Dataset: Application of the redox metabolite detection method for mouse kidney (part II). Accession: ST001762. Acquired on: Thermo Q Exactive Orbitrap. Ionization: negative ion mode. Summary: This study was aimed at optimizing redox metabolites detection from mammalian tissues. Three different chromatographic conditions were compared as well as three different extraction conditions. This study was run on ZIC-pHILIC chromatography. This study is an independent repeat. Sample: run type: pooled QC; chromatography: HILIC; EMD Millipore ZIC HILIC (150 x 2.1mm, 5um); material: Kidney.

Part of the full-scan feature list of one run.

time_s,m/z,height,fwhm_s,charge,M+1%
602,421.039,4.8e4,9,-,-
603,273.038,3.3e5,14,-,-
603,308.956,1.7e5,15,1,23
603,466.002,1.2e5,13,-,-
603,465.969,6.3e4,16,1,41
604,409.043,2.9e5,19,1,16
604,83.014,2.5e5,34,-,-
604,211.001,1.4e5,14,-,-
604,390.036,1.1e5,13,-,-
604,447.959,9.7e4,12,1,20
604,247.049,9.3e4,13,-,-
604,198.954,8.5e4,36,-,-
604,337.056,8.1e4,9,-,-
604,86.000,7.4e4,9,-,-
604,229.944,7.0e4,12,-,-
604,200.950,5.6e4,12,-,-
605,273.942,1.1e5,18,-,-
606,337.041,2.5e5,31,-,-
606,345.011,1.4e5,11,-,-
606,148.531,1.1e5,11,-,-
606,608.080,8.2e4,13,-,-
606,116.983,7.9e4,43,-,-
606,293.997,7.8e4,18,-,-
606,213.143,7.6e4,37,-,-
606,533.066,7.1e4,9,1,28
606,269.248,6.4e4,9,-,-
606,425.003,6.3e4,14,-,-
606,217.016,5.8e4,20,-,-
606,142.999,5.5e4,13,-,-
606,123.009,5.1e4,13,-,-
606,406.032,5.1e4,16,-,-
606,231.000,5.0e4,13,-,-
607,353.076,5.7e4,12,-,-
608,298.070,5.4e5,12,1,11
608,419.068,5.0e5,16,1,12
608,313.044,2.2e5,13,-,-
608,164.056,2.2e5,27,-,-
608,515.055,2.1e5,11,1,17
608,185.057,1.3e5,15,-,-
608,280.023,8.4e4,9,-,-
608,427.054,7.9e4,15,-,-
608,208.046,6.7e4,31,-,-
608,146.018,6.0e4,17,-,-
608,379.029,5.6e4,13,-,-
608,133.066,4.9e4,41,-,-
609,384.050,2.9e5,17,1,25
609,628.058,1.1e5,15,1,24
609,268.086,4.7e4,14,-,-
610,203.067,4.1e5,13,1,12
610,361.018,2.6e5,10,1,14
610,294.994,2.3e5,29,-,-
610,423.040,2.3e5,18,-,-
610,428.027,1.9e5,15,-,-
610,313.004,1.4e5,56,-,-
610,491.007,9.4e4,16,1,23
610,441.050,9.0e4,14,-,-
610,153.092,6.9e4,24,-,-
610,389.985,6.4e4,25,-,-
610,296.087,6.4e4,12,-,-
610,173.045,5.4e4,15,-,-
610,304.989,5.4e4,16,-,-
610,391.982,4.6e4,7,-,-
613,296.038,2.7e5,20,-,-
613,168.991,2.7e5,13,-,-
613,130.999,1.4e5,31,-,-
613,361.039,9.8e4,19,-,-
613,281.028,8.6e4,21,-,-
613,145.123,7.8e4,63,-,-
613,366.991,6.6e4,17,-,-
613,351.098,6.3e4,11,-,-
613,613.142,5.2e4,11,1,51
613,173.082,5.1e4,9,-,-
614,405.029,2.3e5,21,-,-
614,343.029,1.7e5,15,-,-
615,76.970,4.3e5,41,-,-
615,213.002,2.4e5,22,-,-
615,96.977,2.1e5,9,-,-
615,168.954,7.5e4,15,-,-
615,131.024,6.9e4,34,-,-
615,100.012,5.4e4,17,-,-
615,117.056,5.0e4,31,-,-
615,286.970,4.9e4,13,-,-
615,151.076,4.7e4,31,-,-
616,317.110,2.2e5,13,-,-
616,271.105,8.3e4,12,-,-
616,280.104,6.4e4,12,-,-
617,192.973,1.7e5,24,-,-
617,171.041,6.8e4,13,-,-
617,318.966,6.7e4,16,-,-
617,401.132,5.0e4,12,-,-
617,306.969,4.9e4,13,-,-
619,460.115,4.5e5,14,1,27
619,253.050,4.3e5,13,-,-
619,390.982,2.4e5,28,-,-
619,364.985,1.7e5,16,-,-
619,140.978,1.3e5,24,-,-
619,252.994,1.2e5,17,-,-
619,222.915,1.2e5,16,-,-
619,182.964,1.1e5,52,-,-
619,246.977,1.1e5,17,-,-
